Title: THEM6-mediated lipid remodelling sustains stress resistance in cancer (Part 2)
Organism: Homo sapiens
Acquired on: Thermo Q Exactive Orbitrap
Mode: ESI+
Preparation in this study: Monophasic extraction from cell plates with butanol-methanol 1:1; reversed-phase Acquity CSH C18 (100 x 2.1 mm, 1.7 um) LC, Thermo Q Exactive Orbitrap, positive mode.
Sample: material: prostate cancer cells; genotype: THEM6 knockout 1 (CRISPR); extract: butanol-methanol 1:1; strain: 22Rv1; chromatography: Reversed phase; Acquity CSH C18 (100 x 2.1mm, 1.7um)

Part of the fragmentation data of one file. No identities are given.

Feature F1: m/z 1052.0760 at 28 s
<peaks>
713.247 <79>
899.559 <100>
</peaks>

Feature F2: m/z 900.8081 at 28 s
<peaks>
415.258 <100>
441.270 <90>
459.281 <69>
564.357 <61>
588.353 <71>
723.463 <65>
735.896 <62>
767.455 <60>
811.498 <72>
828.531 <66>
872.535 <67>
898.553 <73>
</peaks>

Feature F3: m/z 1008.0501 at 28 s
<peaks>
414.269 <71>
415.257 <64>
441.271 <97>
459.286 <67>
502.323 <55>
529.323 <66>
535.601 <48>
591.364 <67>
767.465 <74>
811.498 <100>
855.528 <68>
942.595 <68>
943.574 <79>
960.604 <74>
987.609 <86>
</peaks>

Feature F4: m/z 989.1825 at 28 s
<peaks>
414.272 <42>
415.256 <31>
441.272 <100>
458.297 <33>
459.281 <37>
485.298 <31>
503.309 <32>
529.320 <49>
679.418 <37>
738.442 <29>
766.482 <36>
810.507 <32>
828.516 <42>
854.537 <33>
898.559 <41>
899.566 <43>
943.586 <29>
987.595 <47>
</peaks>

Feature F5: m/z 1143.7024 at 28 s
<peaks>
441.269 <100>
458.295 <64>
476.310 <63>
485.299 <57>
503.313 <65>
529.313 <56>
573.349 <78>
590.375 <84>
766.480 <59>
837.522 <59>
854.545 <72>
986.605 <80>
1030.638 <92>
1031.632 <66>
1093.664 <69>
</peaks>

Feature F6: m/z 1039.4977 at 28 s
<peaks>
437.011 <92>
447.198 <83>
503.322 <100>
</peaks>

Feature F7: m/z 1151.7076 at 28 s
<peaks>
414.266 <84>
441.272 <92>
459.281 <81>
485.303 <59>
529.323 <100>
565.225 <58>
576.282 <74>
590.382 <70>
740.464 <67>
951.107 <63>
1030.644 <79>
1048.634 <76>
1075.673 <93>
</peaks>

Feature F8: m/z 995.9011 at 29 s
<peaks>
441.275 <60>
459.281 <100>
479.485 <47>
485.297 <88>
503.311 <62>
525.624 <47>
546.352 <60>
547.331 <78>
635.400 <55>
678.426 <66>
679.420 <68>
696.441 <79>
898.573 <77>
899.537 <85>
914.252 <60>
986.601 <71>
987.610 <82>
</peaks>

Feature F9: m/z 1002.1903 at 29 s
<peaks>
415.257 <33>
441.272 <100>
485.293 <38>
503.316 <35>
546.355 <43>
617.379 <45>
634.397 <43>
679.418 <52>
740.468 <34>
767.490 <39>
768.485 <35>
793.473 <41>
855.527 <40>
898.557 <52>
916.575 <45>
943.589 <32>
960.603 <47>
986.611 <43>
</peaks>

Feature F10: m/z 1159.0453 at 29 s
<peaks>
414.270 <47>
441.273 <100>
459.283 <50>
485.295 <57>
502.319 <64>
529.324 <66>
541.482 <47>
547.341 <51>
560.010 <44>
573.350 <78>
617.383 <48>
634.405 <48>
635.391 <49>
872.553 <53>
898.572 <73>
943.570 <64>
1031.644 <59>
1075.679 <60>
</peaks>

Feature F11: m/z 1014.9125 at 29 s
<peaks>
661.403 <81>
743.830 <77>
986.619 <100>
1004.216 <83>
</peaks>

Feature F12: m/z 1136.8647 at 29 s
<peaks>
408.375 <49>
414.271 <93>
441.269 <70>
448.189 <52>
458.298 <64>
485.297 <75>
489.157 <47>
502.327 <63>
766.483 <58>
855.514 <70>
960.584 <73>
1030.638 <100>
1048.656 <83>
1074.682 <83>
1117.715 <62>
</peaks>

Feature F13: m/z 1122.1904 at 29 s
<peaks>
414.270 <78>
415.256 <89>
441.271 <70>
459.279 <80>
573.347 <76>
591.362 <79>
635.389 <80>
678.430 <74>
722.458 <71>
854.533 <69>
916.577 <94>
943.587 <94>
986.612 <100>
987.600 <93>
1004.631 <72>
1031.643 <90>
1092.655 <76>
1119.674 <70>
</peaks>

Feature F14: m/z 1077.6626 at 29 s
<peaks>
414.269 <36>
441.270 <100>
458.294 <37>
459.284 <41>
485.299 <82>
529.323 <36>
573.348 <46>
590.375 <35>
634.406 <35>
661.410 <42>
784.494 <35>
811.518 <36>
854.536 <46>
855.519 <36>
899.549 <37>
986.620 <81>
1048.648 <35>
1074.660 <41>
</peaks>

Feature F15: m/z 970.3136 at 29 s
<peaks>
414.272 <42>
415.254 <60>
416.523 <26>
441.269 <100>
458.297 <54>
459.283 <55>
485.299 <46>
502.327 <32>
503.309 <42>
529.323 <45>
573.353 <38>
635.387 <35>
650.403 <55>
719.763 <34>
723.448 <41>
854.512 <36>
855.518 <49>
898.574 <62>
</peaks>

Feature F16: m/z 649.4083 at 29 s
<peaks>
414.270 <24>
415.254 <53>
432.284 <33>
439.251 <23>
441.268 <26>
459.284 <100>
485.291 <33>
503.311 <91>
504.312 <34>
520.330 <29>
529.794 <20>
541.777 <22>
547.334 <32>
591.364 <91>
608.388 <33>
635.387 <95>
636.390 <34>
</peaks>

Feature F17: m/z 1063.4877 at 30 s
<peaks>
414.268 <24>
415.256 <70>
441.271 <100>
458.295 <31>
459.284 <30>
485.297 <33>
529.325 <27>
547.336 <24>
617.378 <34>
661.401 <24>
722.460 <32>
854.531 <25>
916.578 <37>
942.592 <27>
960.592 <25>
986.611 <73>
1030.643 <85>
1048.661 <30>
</peaks>

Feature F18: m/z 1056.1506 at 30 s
<peaks>
414.270 <30>
415.255 <85>
441.273 <83>
458.297 <29>
485.298 <100>
564.355 <28>
573.350 <42>
590.375 <30>
617.379 <34>
705.431 <31>
767.464 <36>
855.527 <48>
898.559 <31>
899.546 <29>
942.596 <37>
986.622 <34>
987.608 <38>
1031.628 <39>
</peaks>

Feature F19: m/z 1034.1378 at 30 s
<peaks>
415.256 <28>
441.271 <100>
485.297 <64>
502.325 <31>
529.319 <59>
573.354 <24>
635.394 <23>
661.406 <23>
678.422 <29>
679.419 <25>
766.487 <26>
767.470 <52>
810.509 <22>
855.535 <32>
898.560 <69>
943.587 <53>
1004.614 <51>
1031.646 <31>
</peaks>

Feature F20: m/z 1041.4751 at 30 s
<peaks>
414.271 <28>
415.256 <26>
441.272 <100>
459.283 <37>
502.322 <25>
503.303 <21>
547.332 <28>
573.346 <31>
590.377 <31>
635.392 <23>
661.407 <34>
766.485 <27>
854.542 <24>
899.553 <27>
943.588 <32>
960.593 <25>
987.609 <34>
1031.635 <32>
</peaks>

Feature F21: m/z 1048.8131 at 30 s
<peaks>
414.270 <58>
415.256 <53>
441.270 <100>
458.296 <44>
459.285 <32>
485.300 <52>
502.325 <35>
529.324 <39>
546.346 <32>
573.345 <34>
652.414 <33>
679.413 <39>
696.438 <34>
722.457 <35>
826.503 <43>
942.575 <38>
986.619 <49>
1030.623 <35>
</peaks>

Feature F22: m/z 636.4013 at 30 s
<peaks>
415.255 <81>
441.274 <18>
459.280 <100>
476.308 <21>
477.308 <12>
485.300 <16>
503.305 <83>
518.321 <14>
520.332 <16>
547.336 <53>
548.342 <13>
562.346 <14>
564.359 <13>
573.351 <16>
590.370 <14>
591.361 <47>
608.386 <20>
634.390 <16>
</peaks>

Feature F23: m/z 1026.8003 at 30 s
<peaks>
414.270 <38>
415.255 <53>
441.271 <58>
459.284 <41>
485.297 <41>
529.327 <54>
547.336 <46>
590.378 <45>
591.369 <37>
608.387 <42>
634.408 <41>
679.422 <36>
767.484 <39>
784.491 <47>
810.504 <100>
854.531 <44>
899.547 <38>
943.578 <37>
</peaks>

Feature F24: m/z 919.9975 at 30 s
<peaks>
415.255 <47>
423.262 <27>
441.271 <100>
443.285 <26>
458.295 <39>
459.285 <52>
471.219 <24>
485.295 <34>
503.314 <35>
524.835 <36>
537.619 <29>
590.383 <35>
617.378 <46>
723.440 <36>
790.655 <41>
811.506 <44>
872.548 <43>
</peaks>

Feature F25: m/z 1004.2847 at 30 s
<peaks>
415.257 <71>
441.270 <100>
573.356 <66>
678.433 <90>
745.125 <58>
767.479 <74>
810.512 <89>
819.228 <71>
848.357 <77>
942.591 <80>
943.575 <86>
960.594 <80>
</peaks>

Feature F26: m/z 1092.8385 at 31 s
<peaks>
414.269 <72>
441.269 <100>
459.289 <61>
485.297 <96>
503.313 <63>
529.320 <72>
722.438 <77>
766.479 <71>
780.224 <62>
855.535 <68>
960.609 <63>
986.628 <58>
987.612 <83>
989.010 <57>
1004.610 <76>
1074.638 <67>
1079.654 <69>
1086.088 <70>
</peaks>

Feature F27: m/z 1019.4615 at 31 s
<peaks>
414.270 <83>
415.254 <77>
416.749 <43>
441.272 <99>
459.291 <54>
476.309 <55>
485.298 <61>
529.319 <55>
547.337 <57>
573.346 <100>
592.394 <48>
617.372 <61>
722.455 <75>
723.448 <70>
974.426 <55>
986.618 <76>
</peaks>

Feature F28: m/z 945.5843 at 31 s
<peaks>
414.268 <50>
415.256 <46>
441.272 <100>
458.295 <95>
459.281 <57>
485.296 <48>
503.309 <39>
591.365 <43>
608.384 <41>
617.378 <41>
722.455 <43>
784.489 <39>
855.527 <44>
872.538 <52>
898.568 <39>
899.545 <53>
916.568 <40>
942.581 <50>
</peaks>

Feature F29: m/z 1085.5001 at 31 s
<peaks>
441.271 <100>
458.295 <64>
459.282 <61>
485.297 <63>
502.325 <43>
529.327 <61>
590.377 <53>
591.365 <53>
652.412 <50>
678.429 <56>
722.458 <67>
828.520 <60>
855.532 <53>
942.572 <53>
986.620 <60>
1074.659 <62>
</peaks>

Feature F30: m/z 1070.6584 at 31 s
<peaks>
415.255 <64>
436.881 <46>
441.269 <62>
485.297 <100>
527.674 <48>
546.352 <59>
573.347 <70>
652.418 <64>
679.413 <68>
687.884 <47>
811.494 <46>
828.522 <75>
854.535 <63>
899.564 <50>
942.583 <94>
943.581 <55>
986.614 <56>
1030.642 <65>
</peaks>

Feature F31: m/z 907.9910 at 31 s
<peaks>
415.259 <65>
441.272 <57>
459.282 <58>
503.309 <56>
529.323 <73>
609.233 <52>
635.389 <73>
679.413 <44>
708.437 <61>
722.456 <58>
723.437 <61>
809.957 <100>
</peaks>

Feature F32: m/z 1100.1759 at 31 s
<peaks>
414.272 <91>
443.278 <57>
459.284 <96>
573.344 <92>
831.516 <100>
1002.362 <74>
</peaks>

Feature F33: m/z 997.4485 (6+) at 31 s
<peaks>
415.255 <62>
425.445 <57>
458.300 <56>
485.294 <70>
784.498 <60>
810.510 <62>
1532.968 <79>
1536.099 <74>
3427.284 <79>
4445.185 <100>
</peaks>

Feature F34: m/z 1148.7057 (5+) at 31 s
<peaks>
531.904 <60>
807.833 <70>
1058.928 <83>
1113.287 <81>
1471.918 <98>
1634.991 <83>
2107.228 <100>
</peaks>

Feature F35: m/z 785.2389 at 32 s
<peaks>
415.254 <100>
547.338 <91>
</peaks>

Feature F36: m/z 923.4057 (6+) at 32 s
<peaks>
397.251 <83>
493.207 <59>
507.956 <65>
1030.652 <84>
1183.507 <77>
1206.760 <72>
1591.525 <100>
2604.430 <92>
2754.896 <89>
</peaks>

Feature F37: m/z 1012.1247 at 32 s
<peaks>
406.260 <54>
415.258 <100>
441.269 <61>
458.988 <66>
546.659 <55>
591.367 <72>
732.764 <61>
786.947 <64>
898.555 <75>
943.574 <99>
</peaks>

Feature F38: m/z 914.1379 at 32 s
<peaks>
458.297 <77>
503.307 <87>
615.614 <57>
672.079 <62>
723.451 <81>
784.488 <100>
815.980 <78>
</peaks>

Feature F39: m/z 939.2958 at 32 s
<peaks>
415.257 <88>
441.270 <100>
467.860 <62>
493.922 <56>
498.099 <63>
503.311 <90>
529.327 <88>
573.350 <70>
591.369 <67>
766.486 <71>
854.539 <88>
865.361 <69>
</peaks>

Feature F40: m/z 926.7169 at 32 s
<peaks>
441.271 <85>
485.299 <72>
502.333 <100>
504.703 <68>
591.356 <73>
767.470 <74>
</peaks>

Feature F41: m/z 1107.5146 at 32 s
<peaks>
404.890 <100>
</peaks>

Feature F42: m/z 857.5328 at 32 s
<peaks>
415.257 <100>
503.311 <95>
556.305 <75>
</peaks>

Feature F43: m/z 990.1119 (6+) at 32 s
<peaks>
414.273 <63>
415.261 <52>
614.038 <66>
986.623 <79>
1339.804 <100>
1988.037 <79>
</peaks>

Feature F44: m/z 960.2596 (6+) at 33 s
<peaks>
397.244 <100>
485.296 <70>
494.661 <55>
527.662 <63>
820.254 <71>
927.656 <66>
1494.477 <85>
2330.232 <95>
2549.539 <89>
</peaks>

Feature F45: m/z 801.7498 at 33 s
<peaks>
456.043 <71>
459.284 <100>
550.811 <87>
</peaks>

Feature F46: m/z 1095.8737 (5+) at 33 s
<peaks>
524.357 <85>
1114.523 <91>
1266.708 <99>
1454.806 <100>
</peaks>

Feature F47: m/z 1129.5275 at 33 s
<peaks>
1579.399 <83>
2606.887 <82>
2748.522 <82>
2838.382 <79>
3023.976 <100>
</peaks>

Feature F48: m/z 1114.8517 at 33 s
<peaks>
994.138 <100>
1100.992 <94>
</peaks>

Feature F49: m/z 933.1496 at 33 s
<peaks>
485.658 <91>
560.521 <100>
</peaks>

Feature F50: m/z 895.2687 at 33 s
<peaks>
432.478 <100>
</peaks>

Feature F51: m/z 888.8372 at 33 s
<peaks>
513.992 <74>
848.333 <100>
</peaks>

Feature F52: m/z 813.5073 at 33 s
<peaks>
541.709 <100>
</peaks>

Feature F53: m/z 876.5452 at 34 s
<peaks>
425.885 <72>
468.726 <79>
511.840 <100>
534.426 <69>
558.438 <84>
722.559 <77>
</peaks>

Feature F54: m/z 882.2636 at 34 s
<peaks>
551.495 <100>
604.809 <99>
</peaks>

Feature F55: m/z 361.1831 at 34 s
<peaks>
79.073 <4>
119.861 <4>
158.093 <7>
160.912 <4>
169.986 <15>
175.120 <7>
214.006 <47>
242.001 <6>
325.991 <5>
343.171 <5>
361.183 <100>
</peaks>

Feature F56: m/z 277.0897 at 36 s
<peaks>
80.948 <21>
82.945 <18>
90.976 <5>
140.068 <100>
277.089 <97>
</peaks>

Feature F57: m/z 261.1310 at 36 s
<peaks>
82.945 <1>
104.107 <2>
104.992 <1>
134.019 <2>
135.003 <18>
135.977 <1>
150.014 <1>
167.980 <1>
198.974 <2>
199.978 <2>
202.887 <1>
220.019 <2>
261.131 <100>
</peaks>

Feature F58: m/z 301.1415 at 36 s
<peaks>
96.922 <36>
120.003 <10>
154.059 <10>
164.030 <5>
164.931 <20>
165.033 <6>
165.990 <10>
169.985 <5>
175.035 <8>
176.029 <13>
176.041 <12>
176.066 <18>
186.912 <45>
198.975 <6>
242.001 <6>
243.005 <4>
254.900 <21>
301.141 <100>
</peaks>

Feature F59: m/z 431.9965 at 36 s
<peaks>
90.977 <7>
120.003 <4>
158.964 <10>
159.967 <5>
160.035 <11>
169.986 <13>
226.952 <11>
227.955 <10>
228.037 <2>
237.973 <3>
296.024 <2>
374.037 <100>
</peaks>

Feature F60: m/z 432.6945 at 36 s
<peaks>
90.977 <12>
104.107 <16>
112.896 <2>
158.964 <20>
160.035 <15>
160.968 <3>
169.985 <6>
176.041 <3>
198.974 <5>
221.018 <17>
226.951 <23>
227.955 <8>
228.037 <10>
228.955 <13>
280.092 <68>
296.026 <10>
374.037 <100>
375.039 <30>
</peaks>
